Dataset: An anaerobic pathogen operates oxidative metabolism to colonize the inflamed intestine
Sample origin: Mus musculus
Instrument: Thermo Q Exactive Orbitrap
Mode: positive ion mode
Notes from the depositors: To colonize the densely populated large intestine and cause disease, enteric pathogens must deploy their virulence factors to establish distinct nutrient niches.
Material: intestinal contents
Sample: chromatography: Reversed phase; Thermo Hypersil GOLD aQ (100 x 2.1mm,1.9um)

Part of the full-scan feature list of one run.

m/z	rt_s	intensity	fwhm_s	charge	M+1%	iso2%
269.1496	89	5.4e6	2	1	13	-
110.0600	89	3.8e6	2	1	6	-
359.2400	89	3.3e6	2	1	18	-
359.2651	89	1.2e6	2	1	21	-
362.0859	89	9.9e5	2	1	13	-
180.1364	89	3.8e6	3	-	-	-
147.5943	89	3.0e6	2	-	-	-
289.1506	89	2.1e6	3	-	-	-
288.1918	89	2.1e6	3	1	19	-
292.1291	89	1.8e6	2	1	16	-
148.0605	89	1.2e6	4	-	-	-
120.0808	89	9.1e5	2	-	-	-
294.1813	89	3.6e6	2	1	16	-
195.1235	89	2.1e6	3	2	19	-
172.0605	89	1.5e6	3	-	-	-
186.1182	89	1.4e6	2	2	27	-
371.1449	89	8.2e6	2	1	18	-
123.0440	89	4.9e6	2	1	7	-
147.0442	89	2.3e6	2	1	10	-
119.0492	89	2.3e6	2	1	11	-
389.2393	89	1.9e6	2	1	17	-
212.1030	89	1.6e6	2	-	-	-
363.1549	89	1.6e6	2	1	30	-
212.0530	89	1.3e6	2	-	-	-
95.0494	89	1.2e6	3	-	-	-
91.0546	90	1.6e6	3	-	-	-
269.1608	90	2.7e6	2	1	17	-
226.0571	90	8.2e5	3	-	-	-
272.1240	90	2.2e6	3	-	-	-
401.1667	90	1.7e6	4	1	18	-
460.2765	90	1.6e6	3	1	16	-
288.1190	90	1.3e6	6	1	10	-
445.2769	90	1.2e6	3	1	20	-
223.1422	90	1.1e6	4	2	22	-
290.1234	90	1.0e6	2	-	-	-
252.1092	91	8.8e6	2	1	12	-
137.0459	91	4.2e6	2	-	-	-
230.6420	91	2.2e6	3	-	-	-
118.0862	91	7.1e6	3	1	5	-
260.1606	91	3.1e6	2	1	12	-
100.0759	91	2.3e6	3	1	5	-
240.0867	91	1.0e6	4	1	12	-
431.1409	91	8.7e5	2	1	24	-
152.0568	91	6.9e6	2	1	6	-
375.1915	91	2.6e6	4	1	20	-
375.2237	91	1.5e6	3	1	18	-
242.1135	91	1.4e6	3	1	16	-
417.2456	91	8.8e5	2	1	22	-
282.0833	92	1.8e6	3	1	13	-
270.1812	92	1.4e6	2	1	13	-
188.1156	92	1.2e6	3	-	-	-
200.1212	92	7.9e5	2	2	15	-
200.1031	92	4.1e6	3	1	8	-
173.1160	92	1.8e6	3	2	16	-
345.2244	92	1.6e6	3	1	18	-
450.1619	92	1.5e6	2	1	20	-
141.0340	92	4.9e6	1	1	7	-
552.1798	92	2.0e6	2	1	18	-
168.0148	92	9.2e5	2	-	-	-
174.1238	93	2.8e6	1	1	11	-
230.1136	93	1.2e6	3	1	17	-
297.1445	93	3.1e6	3	1	17	-
141.0340	93	6.8e6	2	1	5	-
273.0761	93	5.4e6	3	1	11	-
219.1340	93	3.1e6	3	1	9	-
138.0429	93	1.3e6	3	-	-	-
541.1570	93	3.7e6	2	1	23	4
174.1238	93	3.5e6	2	1	9	-
270.0854	93	1.0e6	3	-	-	-
291.0699	94	1.4e6	3	1	11	-
559.1509	94	1.3e6	3	1	27	-
501.2304	94	8.0e5	2	1	24	-
233.1497	94	4.4e6	3	1	11	-
524.1737	94	2.2e6	2	1	27	-
247.1289	94	1.5e6	4	1	13	-
180.1364	94	6.1e6	3	2	19	-
256.0928	94	6.1e6	3	1	11	-
259.1289	94	2.5e6	5	1	13	-
359.2652	94	2.4e6	2	1	18	-
221.0955	94	1.7e6	3	1	12	-
102.1279	94	9.4e5	2	-	-	-
226.1551	94	9.2e5	2	-	-	-
449.2393	94	9.1e5	3	1	20	-
176.0555	94	8.7e5	3	-	-	-
283.1401	95	1.0e6	2	1	14	-
172.1081	96	7.5e6	2	1	7	-
203.1177	96	8.5e5	2	2	20	-
324.1917	96	8.3e5	3	1	14	-
180.0517	96	7.8e5	2	-	-	-
83.0609	96	7.7e5	55	-	-	-
215.1392	96	2.6e6	3	1	10	-
159.1493	97	1.5e6	3	1	11	-
260.1605	97	4.1e6	3	1	12	-
273.1193	97	1.5e6	3	1	13	-
194.1395	97	1.2e6	2	2	15	-
237.1452	97	1.1e6	3	2	21	-
212.0918	97	8.7e5	2	-	-	-
205.1184	97	8.9e6	3	1	9	-
465.2093	97	4.4e6	3	1	20	4
300.1190	97	3.2e6	3	1	13	-
